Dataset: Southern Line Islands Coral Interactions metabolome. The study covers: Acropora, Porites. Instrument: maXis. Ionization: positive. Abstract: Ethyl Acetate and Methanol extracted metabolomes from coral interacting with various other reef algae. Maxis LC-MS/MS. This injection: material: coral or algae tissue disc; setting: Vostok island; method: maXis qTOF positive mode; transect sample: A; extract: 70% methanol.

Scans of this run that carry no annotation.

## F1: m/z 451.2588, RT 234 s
[107.992,297]
[110.075,379]
[120.084,297]
[159.088,304]
[240.089,324]
[267.129,317]
[269.150,366]
[293.094,310]
[295.998,366]
[296.919,331]
[335.872,407]
[337.870,338]
[364.203,304]
[365.108,304]
[380.909,324]
[396.863,304]
[449.199,1000]
[449.237,635]

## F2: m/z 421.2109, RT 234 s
[139.087,167]
[142.027,192]
[185.138,160]
[246.088,182]
[254.949,189]
[257.130,157]
[272.858,157]
[291.831,139]
[294.073,139]
[295.125,153]
[313.870,149]
[323.935,139]
[336.718,182]
[375.197,182]
[380.451,221]
[388.808,164]
[399.826,214]
[421.205,1000]

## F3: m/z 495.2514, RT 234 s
[105.077,925]
[230.102,682]
[267.067,637]
[278.074,773]
[302.038,667]
[305.350,773]
[324.860,894]
[331.371,621]
[339.221,621]
[359.014,773]
[367.080,621]
[367.343,879]
[375.745,788]
[377.089,803]
[413.188,652]
[437.328,637]
[493.210,606]
[493.255,1000]

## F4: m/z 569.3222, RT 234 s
[174.054,887]
[189.094,659]
[235.159,841]
[285.202,750]
[314.138,750]
[316.804,614]
[337.201,614]
[363.349,773]
[386.179,659]
[395.049,932]
[400.105,704]
[448.090,750]
[488.765,1000]
[495.158,636]
[522.792,818]
[542.270,909]
[544.617,636]
[567.325,750]

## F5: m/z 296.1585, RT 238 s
[97.107,879]
[126.027,759]
[145.100,638]
[150.001,914]
[151.112,793]
[169.977,621]
[175.048,724]
[185.076,638]
[204.953,845]
[208.053,707]
[209.094,759]
[218.093,1000]
[219.907,621]
[234.931,672]
[238.888,741]
[251.124,672]
[270.899,896]
[294.148,638]

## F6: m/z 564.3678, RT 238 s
[114.842,292]
[133.085,1000]
[134.090,306]
[168.977,259]
[188.077,306]
[193.050,252]
[238.031,313]
[267.109,476]
[277.060,265]
[298.939,252]
[319.107,286]
[370.103,259]
[389.939,354]
[424.992,326]
[450.837,245]
[462.828,347]
[479.094,279]
[545.347,347]

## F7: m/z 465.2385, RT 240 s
[119.087,159]
[120.082,159]
[129.100,136]
[177.095,208]
[181.088,182]
[192.103,170]
[211.073,155]
[213.116,148]
[249.028,133]
[267.123,159]
[336.226,136]
[337.250,201]
[343.030,155]
[346.100,140]
[374.851,182]
[384.878,205]
[423.881,151]
[465.232,1000]

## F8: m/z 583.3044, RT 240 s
[133.092,983]
[147.080,786]
[157.098,679]
[190.042,643]
[194.097,733]
[230.123,786]
[268.064,733]
[376.946,822]
[430.813,643]
[448.119,643]
[464.187,1000]
[490.832,750]
[526.284,679]
[527.787,679]
[557.908,643]
[563.478,893]
[581.276,714]
[581.363,697]

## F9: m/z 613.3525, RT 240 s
[140.015,1000]
[176.066,896]
[189.064,834]
[214.094,646]
[325.672,709]
[378.822,667]
[394.847,854]
[395.853,667]
[412.158,979]
[422.886,771]
[491.590,854]
[492.933,917]
[501.774,959]
[532.806,875]
[564.863,875]
[571.229,938]
[585.772,834]
[611.142,667]

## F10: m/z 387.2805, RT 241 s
[80.049,49]
[114.029,69]
[149.030,61]
[178.121,165]
[179.116,55]
[185.098,52]
[205.131,1000]
[206.136,118]
[212.054,57]
[230.770,52]
[232.861,54]
[267.813,51]
[267.871,51]
[274.073,49]
[288.861,71]
[294.876,49]
[317.048,55]
[374.115,55]

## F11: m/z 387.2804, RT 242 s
[150.086,44]
[160.063,42]
[165.093,50]
[176.928,44]
[178.121,327]
[179.127,65]
[196.137,42]
[197.139,47]
[203.145,44]
[205.131,1000]
[206.134,119]
[274.858,42]
[275.938,44]
[326.894,55]
[327.333,50]
[327.949,46]
[332.815,49]
[336.927,43]

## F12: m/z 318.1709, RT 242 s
[145.137,151]
[169.044,148]
[178.122,155]
[184.935,172]
[205.131,1000]
[206.130,237]
[207.107,213]
[207.142,165]
[216.954,155]
[224.181,182]
[240.880,158]
[241.959,161]
[259.049,192]
[261.937,192]
[263.020,192]
[266.018,189]
[316.368,158]
[316.669,161]

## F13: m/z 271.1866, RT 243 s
[139.035,473]
[142.031,336]
[171.110,359]
[172.114,351]
[172.938,344]
[184.112,328]
[185.121,985]
[186.124,489]
[198.130,1000]
[198.930,389]
[210.140,336]
[212.143,611]
[213.076,366]
[214.155,336]
[226.156,504]
[235.945,336]
[240.136,328]
[246.082,412]

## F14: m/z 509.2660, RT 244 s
[109.100,187]
[184.094,173]
[205.130,169]
[218.161,160]
[234.900,192]
[306.049,187]
[320.068,237]
[325.187,173]
[328.981,201]
[360.086,160]
[362.856,201]
[370.107,256]
[384.359,288]
[402.182,169]
[412.699,233]
[428.849,215]
[463.128,173]
[509.263,1000]

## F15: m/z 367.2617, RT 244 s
[134.942,139]
[148.074,143]
[157.141,171]
[161.070,171]
[162.972,139]
[183.128,164]
[183.151,282]
[184.152,164]
[185.117,1000]
[186.121,223]
[196.085,160]
[204.913,139]
[205.132,237]
[224.897,153]
[233.070,185]
[258.927,153]
[289.040,188]
[321.119,157]

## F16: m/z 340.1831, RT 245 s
[133.085,541]
[135.053,459]
[158.085,541]
[169.052,541]
[178.124,554]
[199.946,825]
[205.170,473]
[246.054,595]
[253.914,608]
[256.933,473]
[258.943,459]
[267.923,676]
[269.901,527]
[287.924,730]
[294.172,1000]
[311.228,486]
[313.218,608]
[316.149,595]

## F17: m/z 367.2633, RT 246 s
[64.901,236]
[156.139,188]
[171.079,162]
[182.064,179]
[183.148,467]
[185.116,1000]
[186.131,175]
[191.111,179]
[192.887,166]
[205.130,485]
[220.034,188]
[246.900,205]
[263.056,162]
[263.085,197]
[267.897,201]
[279.104,170]
[284.953,166]
[342.845,162]

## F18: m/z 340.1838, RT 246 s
[126.967,746]
[133.091,814]
[162.056,542]
[180.074,1000]
[205.141,797]
[207.136,525]
[214.913,508]
[221.045,763]
[237.120,525]
[245.024,593]
[250.920,593]
[274.891,746]
[284.876,627]
[298.878,627]
[319.932,542]
[323.109,525]
[334.134,559]
[338.166,525]

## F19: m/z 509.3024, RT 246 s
[205.134,598]
[241.062,402]
[292.944,402]
[313.053,488]
[320.805,476]
[325.115,451]
[326.006,463]
[335.143,427]
[390.977,402]
[399.150,488]
[407.355,598]
[430.809,463]
[439.107,402]
[442.864,451]
[448.832,695]
[452.884,549]
[493.861,415]
[507.286,1000]

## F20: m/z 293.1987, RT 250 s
[159.038,166]
[184.119,364]
[193.129,321]
[194.087,391]
[195.095,222]
[198.102,172]
[202.128,301]
[204.131,159]
[211.128,159]
[212.095,1000]
[223.089,156]
[227.051,159]
[230.106,381]
[239.106,367]
[248.117,229]
[248.166,166]
[257.119,295]
[273.908,159]

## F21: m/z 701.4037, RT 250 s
[213.131,135]
[279.960,115]
[439.791,112]
[442.755,212]
[485.835,142]
[497.086,138]
[516.970,127]
[517.192,115]
[520.742,81]
[538.366,112]
[556.212,146]
[648.267,127]
[659.146,100]
[668.711,112]
[670.188,165]
[676.163,123]
[699.400,161]
[701.403,1000]

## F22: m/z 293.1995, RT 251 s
[114.072,131]
[156.138,160]
[175.111,136]
[176.070,131]
[177.116,143]
[193.122,339]
[194.085,1000]
[194.124,140]
[207.131,148]
[211.130,581]
[212.096,927]
[213.100,167]
[220.134,138]
[226.073,179]
[230.108,213]
[239.107,182]
[248.110,281]
[257.121,186]

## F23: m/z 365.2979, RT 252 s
[100.076,187]
[156.037,71]
[156.139,1000]
[157.148,66]
[183.150,800]
[184.151,131]
[185.115,216]
[186.123,65]
[205.134,69]
[212.916,72]
[223.062,88]
[227.102,65]
[253.071,83]
[269.993,74]
[289.077,72]
[302.377,90]
[318.901,68]
[363.205,72]

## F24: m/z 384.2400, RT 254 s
[82.976,47]
[111.075,55]
[156.138,180]
[157.146,51]
[178.121,144]
[183.151,257]
[187.191,48]
[195.071,46]
[204.124,48]
[205.132,1000]
[206.132,57]
[263.786,55]
[266.931,61]
[287.125,44]
[313.243,46]
[316.885,50]
[317.882,43]
[349.879,57]

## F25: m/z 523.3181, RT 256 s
[166.023,500]
[170.060,513]
[176.066,566]
[203.832,605]
[302.962,684]
[311.049,526]
[319.943,500]
[321.140,513]
[359.090,526]
[380.424,632]
[391.198,605]
[397.478,513]
[398.852,553]
[430.091,553]
[432.095,842]
[435.108,632]
[444.697,553]
[521.303,1000]

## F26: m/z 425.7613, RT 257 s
[133.090,1000]
[144.079,831]
[155.101,692]
[166.061,708]
[166.092,769]
[188.101,985]
[201.122,692]
[221.078,754]
[273.036,677]
[324.075,754]
[332.212,800]
[350.874,800]
[355.035,708]
[358.886,723]
[375.872,846]
[402.888,692]
[406.083,785]
[412.327,708]

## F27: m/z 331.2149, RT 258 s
[115.971,125]
[123.116,130]
[156.894,98]
[177.148,106]
[188.093,122]
[204.862,125]
[206.066,149]
[213.151,106]
[216.102,117]
[220.055,138]
[221.078,100]
[226.050,122]
[238.931,103]
[245.068,108]
[272.149,119]
[298.251,122]
[329.201,127]
[331.211,1000]

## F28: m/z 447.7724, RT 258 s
[102.068,595]
[133.085,1000]
[155.109,631]
[166.089,690]
[221.143,655]
[265.106,619]
[271.102,571]
[328.104,560]
[338.250,571]
[344.372,571]
[349.313,667]
[352.665,595]
[358.332,798]
[371.030,619]
[385.862,571]
[394.669,631]
[412.279,595]
[446.198,560]

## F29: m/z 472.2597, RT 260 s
[105.032,101]
[129.109,105]
[130.042,142]
[144.081,133]
[172.025,110]
[175.109,101]
[188.103,201]
[210.114,101]
[213.043,133]
[268.063,103]
[277.175,112]
[279.187,114]
[330.071,103]
[385.108,112]
[424.844,128]
[427.362,135]
[470.744,105]
[472.255,1000]

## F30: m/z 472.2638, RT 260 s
[109.066,403]
[132.077,430]
[133.088,447]
[144.076,1000]
[155.099,535]
[161.120,465]
[178.119,403]
[188.077,456]
[188.104,403]
[318.939,473]
[331.161,447]
[396.851,395]
[413.090,456]
[425.821,439]
[427.407,439]
[457.227,412]
[469.268,465]
[469.773,579]

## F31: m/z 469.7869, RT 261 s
[142.102,1000]
[144.078,983]
[161.203,759]
[166.091,914]
[205.147,759]
[210.117,724]
[213.183,931]
[220.093,724]
[233.149,724]
[258.959,689]
[290.897,845]
[357.214,845]
[368.962,759]
[371.225,689]
[372.933,689]
[393.867,707]
[394.847,741]
[435.236,793]

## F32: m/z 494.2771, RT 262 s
[117.088,136]
[119.087,168]
[144.074,168]
[155.099,161]
[182.077,147]
[232.026,143]
[287.145,136]
[347.174,143]
[373.903,182]
[380.839,157]
[381.130,147]
[409.394,175]
[433.660,224]
[435.224,143]
[443.010,143]
[464.830,147]
[491.265,220]
[494.272,1000]

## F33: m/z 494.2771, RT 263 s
[124.084,211]
[133.085,370]
[146.095,229]
[155.101,198]
[177.113,330]
[191.039,194]
[384.115,454]
[420.237,211]
[420.298,189]
[420.976,211]
[432.918,308]
[460.126,220]
[479.246,194]
[480.131,207]
[491.757,234]
[492.232,251]
[492.270,203]
[494.270,1000]

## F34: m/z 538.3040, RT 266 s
[117.052,189]
[232.129,175]
[283.202,167]
[395.690,178]
[407.680,236]
[424.507,225]
[424.721,171]
[442.382,200]
[446.393,215]
[462.545,164]
[481.405,193]
[498.492,316]
[498.582,171]
[498.986,164]
[499.787,182]
[507.495,349]
[509.062,175]
[538.298,1000]

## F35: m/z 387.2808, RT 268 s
[136.926,223]
[138.053,207]
[167.032,190]
[178.123,223]
[185.011,261]
[185.078,201]
[199.966,217]
[205.130,1000]
[206.140,250]
[222.082,310]
[256.075,212]
[303.110,207]
[306.889,261]
[329.198,288]
[342.160,223]
[349.161,223]
[367.103,201]
[372.284,207]

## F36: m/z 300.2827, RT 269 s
[112.888,495]
[133.069,419]
[140.142,1000]
[171.136,667]
[174.062,452]
[209.151,419]
[213.933,516]
[215.093,613]
[223.005,538]
[226.928,452]
[235.172,570]
[239.079,484]
[258.264,409]
[263.104,591]
[263.729,441]
[278.944,462]
[282.061,398]
[290.897,613]

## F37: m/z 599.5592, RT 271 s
[138.056,729]
[140.145,627]
[225.076,729]
[391.189,695]
[414.326,898]
[418.806,830]
[429.166,644]
[460.414,695]
[469.290,780]
[488.440,678]
[503.108,729]
[504.263,746]
[514.904,610]
[536.602,848]
[564.243,661]
[575.279,695]
[584.250,661]
[596.338,1000]

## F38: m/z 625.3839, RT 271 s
[180.068,201]
[226.041,253]
[240.130,172]
[240.914,247]
[290.127,230]
[414.970,184]
[451.217,230]
[455.964,218]
[457.406,276]
[471.933,184]
[473.066,362]
[502.778,281]
[503.827,201]
[516.897,178]
[524.938,201]
[580.158,305]
[622.342,195]
[625.380,1000]

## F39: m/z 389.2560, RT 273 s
[149.023,230]
[149.093,181]
[185.098,190]
[207.105,199]
[207.136,181]
[222.931,181]
[227.189,181]
[263.737,208]
[267.881,208]
[269.061,203]
[289.060,186]
[313.941,212]
[314.883,195]
[324.140,181]
[327.171,199]
[327.834,239]
[350.862,217]
[389.250,1000]

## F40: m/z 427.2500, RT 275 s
[97.067,362]
[133.085,304]
[219.076,297]
[239.101,362]
[296.042,326]
[317.364,312]
[337.329,319]
[339.914,355]
[344.945,370]
[349.034,304]
[354.784,420]
[365.153,348]
[386.973,312]
[393.216,290]
[412.290,609]
[424.231,427]
[425.201,370]
[427.244,1000]

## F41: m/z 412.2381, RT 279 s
[120.077,717]
[131.091,886]
[133.081,774]
[142.162,679]
[147.121,698]
[158.083,792]
[265.164,698]
[294.066,811]
[294.903,811]
[301.134,1000]
[303.909,792]
[314.015,736]
[316.854,755]
[319.239,830]
[324.144,792]
[350.043,849]
[362.072,736]
[371.874,849]

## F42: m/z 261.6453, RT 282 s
[136.916,441]
[146.957,315]
[159.113,297]
[165.966,360]
[166.968,387]
[172.938,324]
[180.911,406]
[182.900,342]
[184.138,378]
[188.946,315]
[201.896,324]
[203.085,504]
[213.940,306]
[226.922,306]
[233.086,333]
[236.945,1000]
[237.872,396]
[255.884,378]

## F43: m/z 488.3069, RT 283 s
[211.093,627]
[221.072,657]
[231.133,687]
[248.112,612]
[257.019,716]
[292.863,791]
[306.147,746]
[320.887,672]
[335.099,687]
[337.259,612]
[396.811,612]
[405.654,776]
[412.897,672]
[413.267,1000]
[414.267,627]
[428.843,702]
[441.663,940]
[456.266,657]

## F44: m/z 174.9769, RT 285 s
[97.869,171]
[97.960,342]
[106.963,262]
[116.938,274]
[117.988,207]
[118.927,366]
[122.949,213]
[126.089,104]
[133.074,207]
[138.955,281]
[139.956,268]
[142.022,226]
[149.110,219]
[152.952,274]
[156.181,122]
[156.965,1000]
[158.972,201]

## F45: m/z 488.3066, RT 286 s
[131.072,623]
[201.003,609]
[206.134,580]
[249.962,681]
[265.165,667]
[285.165,623]
[300.921,710]
[339.672,753]
[352.751,594]
[385.112,783]
[393.812,753]
[399.834,667]
[413.266,783]
[415.039,826]
[444.352,841]
[470.282,1000]
[471.296,913]
[485.271,638]

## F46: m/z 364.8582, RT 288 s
[103.071,320]
[125.063,336]
[135.058,402]
[140.143,1000]
[171.050,377]
[177.092,402]
[185.116,394]
[209.169,320]
[212.923,459]
[214.922,312]
[220.073,418]
[225.267,295]
[244.137,426]
[252.151,353]
[263.117,369]
[275.706,361]
[280.870,361]
[363.206,287]

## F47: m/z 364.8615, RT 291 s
[140.145,1000]
[159.078,256]
[161.130,262]
[206.149,339]
[215.889,238]
[216.998,238]
[231.857,238]
[242.908,268]
[274.993,274]
[282.148,345]
[296.909,274]
[299.898,286]
[302.886,250]
[304.259,250]
[324.957,292]
[325.112,322]
[340.924,274]
[358.694,256]

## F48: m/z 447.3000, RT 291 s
[140.143,793]
[159.080,741]
[161.047,758]
[183.123,776]
[199.156,690]
[223.160,690]
[235.098,862]
[236.159,810]
[252.151,741]
[255.194,690]
[277.196,707]
[319.246,1000]
[320.150,758]
[320.249,707]
[324.896,896]
[337.252,707]
[361.659,844]
[406.653,724]

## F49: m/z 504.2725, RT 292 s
[115.965,750]
[153.083,841]
[156.979,932]
[193.069,932]
[220.055,863]
[224.879,795]
[225.139,841]
[235.135,932]
[307.915,841]
[312.103,977]
[314.174,841]
[322.905,818]
[351.049,772]
[373.199,818]
[401.209,841]
[444.004,1000]
[470.136,795]
[488.810,909]

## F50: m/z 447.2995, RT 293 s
[97.067,458]
[101.065,542]
[130.065,521]
[156.159,552]
[205.147,448]
[217.154,469]
[225.162,1000]
[248.978,500]
[275.878,479]
[279.214,458]
[292.073,479]
[305.030,614]
[319.245,521]
[333.410,479]
[333.665,510]
[397.438,500]
[405.149,521]
[406.684,479]

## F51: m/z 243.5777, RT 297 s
[91.053,438]
[95.081,417]
[97.063,458]
[126.124,479]
[140.124,521]
[140.145,448]
[153.968,531]
[156.094,490]
[160.098,458]
[169.067,458]
[187.123,542]
[188.916,490]
[189.924,427]
[201.085,573]
[203.914,427]
[204.913,542]
[226.177,1000]
[240.954,531]

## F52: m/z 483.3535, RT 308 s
[75.033,362]
[135.118,446]
[145.108,392]
[177.124,385]
[184.094,446]
[209.131,400]
[210.135,400]
[227.146,692]
[229.182,392]
[239.184,685]
[316.110,377]
[326.114,362]
[326.800,408]
[337.256,1000]
[353.013,377]
[371.042,400]
[412.285,861]
[469.271,508]

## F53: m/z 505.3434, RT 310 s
[133.076,791]
[137.061,642]
[187.161,657]
[201.156,731]
[211.081,910]
[223.083,597]
[293.885,657]
[297.139,687]
[325.040,687]
[325.169,1000]
[378.849,926]
[382.990,597]
[391.906,672]
[410.019,597]
[434.187,687]
[474.331,672]
[486.253,746]
[487.262,716]

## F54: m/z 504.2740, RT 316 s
[133.094,230]
[149.098,265]
[221.143,209]
[239.058,209]
[250.179,219]
[269.045,230]
[277.143,230]
[300.176,286]
[307.189,224]
[352.815,240]
[363.660,265]
[387.847,235]
[402.250,224]
[475.255,240]
[486.261,214]
[489.017,260]
[502.252,214]
[504.272,1000]

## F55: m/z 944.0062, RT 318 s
[248.244,195]
[250.179,238]
[263.198,200]
[320.245,189]
[359.138,178]
[448.300,195]
[507.147,157]
[533.274,162]
[542.270,184]
[613.752,184]
[695.405,178]
[729.729,162]
[775.268,189]
[776.366,222]
[825.602,184]
[836.204,157]
[848.091,265]
[943.993,1000]

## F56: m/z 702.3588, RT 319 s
[95.070,98]
[124.082,127]
[149.134,109]
[166.169,116]
[204.811,138]
[245.226,196]
[261.035,190]
[261.065,125]
[262.037,103]
[262.252,1000]
[263.256,444]
[280.264,498]
[281.270,172]
[417.830,96]
[418.078,114]
[490.823,98]
[527.271,103]
[599.863,114]

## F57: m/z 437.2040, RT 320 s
[128.082,585]
[132.104,585]
[156.035,893]
[167.016,585]
[235.132,569]
[245.985,785]
[250.173,1000]
[261.956,708]
[271.017,646]
[278.118,569]
[280.989,862]
[286.104,708]
[309.058,600]
[309.132,815]
[339.856,677]
[348.106,692]
[398.423,785]
[430.991,646]

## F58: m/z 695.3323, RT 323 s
[94.027,158]
[161.135,154]
[181.138,224]
[234.223,206]
[260.161,140]
[295.043,140]
[298.196,143]
[336.981,165]
[362.022,143]
[381.119,143]
[404.936,180]
[437.195,210]
[461.981,158]
[491.237,165]
[497.130,165]
[527.188,158]
[627.900,147]
[695.328,1000]

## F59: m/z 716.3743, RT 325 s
[178.911,252]
[201.124,308]
[272.158,259]
[274.247,294]
[276.267,1000]
[277.265,476]
[294.280,252]
[378.067,252]
[412.812,308]
[435.240,301]
[448.953,385]
[457.244,287]
[540.214,336]
[554.902,273]
[597.044,343]
[603.818,280]
[617.357,315]
[656.746,259]

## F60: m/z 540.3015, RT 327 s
[108.079,326]
[109.021,319]
[175.138,340]
[245.221,319]
[259.116,390]
[262.256,1000]
[263.255,539]
[268.187,369]
[269.195,312]
[312.064,376]
[342.175,376]
[395.482,333]
[401.858,319]
[418.843,333]
[424.491,362]
[428.243,312]
[502.970,369]
[538.310,369]

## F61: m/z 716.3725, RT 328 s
[135.113,351]
[260.252,336]
[261.034,552]
[276.269,1000]
[292.250,403]
[294.283,545]
[295.282,537]
[297.115,299]
[356.103,388]
[373.176,328]
[411.180,328]
[437.215,403]
[524.532,403]
[551.308,306]
[577.836,299]
[579.148,358]
[580.581,381]
[621.409,313]

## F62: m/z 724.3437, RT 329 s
[141.053,342]
[145.108,400]
[287.108,358]
[354.151,333]
[367.160,308]
[403.176,375]
[407.443,500]
[414.265,308]
[427.061,558]
[428.052,375]
[429.064,383]
[445.072,1000]
[447.142,317]
[475.663,350]
[504.265,350]
[513.293,325]
[544.933,325]
[563.360,308]

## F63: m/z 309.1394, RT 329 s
[133.023,361]
[147.114,361]
[152.070,412]
[155.911,378]
[166.975,403]
[170.026,378]
[183.068,1000]
[197.086,454]
[201.077,412]
[203.912,386]
[209.117,370]
[212.925,496]
[216.875,403]
[219.086,420]
[237.103,479]
[249.141,386]
[266.151,386]
[290.985,420]

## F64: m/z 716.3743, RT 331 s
[111.115,409]
[113.066,461]
[135.118,400]
[189.168,417]
[203.182,400]
[209.111,400]
[259.242,583]
[276.268,1000]
[277.277,713]
[294.283,826]
[295.287,452]
[298.884,400]
[313.302,504]
[341.253,478]
[464.958,383]
[500.829,478]
[569.498,461]
[585.675,443]

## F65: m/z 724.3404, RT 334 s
[135.057,161]
[167.088,132]
[209.192,154]
[231.148,157]
[243.149,179]
[247.999,139]
[267.207,132]
[299.284,150]
[300.279,164]
[310.140,146]
[336.415,268]
[338.108,179]
[427.059,561]
[428.037,164]
[429.085,143]
[445.067,1000]
[458.122,150]
[704.942,146]

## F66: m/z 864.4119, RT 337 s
[232.129,129]
[245.223,177]
[255.105,141]
[262.256,1000]
[262.293,129]
[262.302,161]
[263.263,180]
[276.950,135]
[280.265,588]
[281.274,363]
[388.298,129]
[453.177,132]
[533.297,145]
[537.276,148]
[540.292,305]
[622.218,129]
[741.383,125]
[761.421,125]

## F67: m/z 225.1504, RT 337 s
[99.971,217]
[104.959,259]
[113.942,277]
[121.028,1000]
[138.966,639]
[144.093,235]
[149.023,874]
[150.024,253]
[150.050,223]
[156.969,271]
[157.171,217]
[160.076,247]
[160.900,313]
[161.006,283]
[166.957,253]
[171.114,217]
[205.093,283]
[209.022,259]

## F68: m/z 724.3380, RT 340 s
[111.000,42]
[183.064,37]
[262.251,64]
[265.013,79]
[277.106,50]
[283.022,73]
[322.079,45]
[365.103,44]
[378.953,45]
[413.265,38]
[427.060,708]
[428.064,88]
[443.048,37]
[445.071,1000]
[446.074,157]
[461.050,77]
[474.448,38]
[724.335,47]

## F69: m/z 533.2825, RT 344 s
[127.081,1000]
[140.147,732]
[147.116,634]
[185.068,831]
[187.003,676]
[235.022,662]
[244.262,634]
[246.147,718]
[260.162,760]
[267.121,619]
[268.073,732]
[275.125,690]
[340.998,690]
[350.374,760]
[379.211,690]
[425.012,634]
[447.071,634]
[530.461,760]

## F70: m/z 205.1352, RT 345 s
[116.929,333]
[120.953,417]
[134.954,400]
[138.961,275]
[139.987,242]
[142.986,367]
[143.096,367]
[146.075,425]
[149.025,308]
[154.985,250]
[156.929,433]
[182.951,367]
[194.221,1000]
[198.954,333]

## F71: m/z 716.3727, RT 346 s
[95.084,65]
[109.027,51]
[109.064,48]
[133.104,65]
[233.227,60]
[247.242,160]
[259.243,266]
[260.242,76]
[261.038,106]
[262.048,52]
[276.268,1000]
[277.271,180]
[278.278,50]
[294.281,400]
[295.279,137]
[312.293,65]
[431.012,46]
[536.295,52]

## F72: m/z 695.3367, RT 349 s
[140.152,55]
[163.140,53]
[173.137,50]
[201.989,55]
[217.060,59]
[234.105,63]
[330.271,53]
[347.093,64]
[356.150,68]
[364.127,71]
[388.216,70]
[425.682,65]
[466.505,57]
[490.532,59]
[533.252,49]
[561.208,47]
[649.078,47]
[695.327,1000]

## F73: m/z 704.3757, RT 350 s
[127.039,310]
[141.077,331]
[163.053,324]
[264.268,462]
[282.302,359]
[284.299,441]
[337.102,310]
[370.168,400]
[379.090,303]
[427.297,317]
[429.262,352]
[437.196,1000]
[438.192,338]
[443.162,324]
[445.154,352]
[492.186,331]
[695.663,359]
[701.449,317]

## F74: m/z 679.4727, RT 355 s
[119.089,490]
[137.103,450]
[145.052,490]
[161.145,630]
[163.061,460]
[163.147,740]
[176.140,520]
[202.161,470]
[239.159,530]
[243.212,740]
[261.224,1000]
[390.261,460]
[413.172,470]
[434.269,580]
[437.144,550]
[437.186,840]
[496.145,510]
[608.914,480]
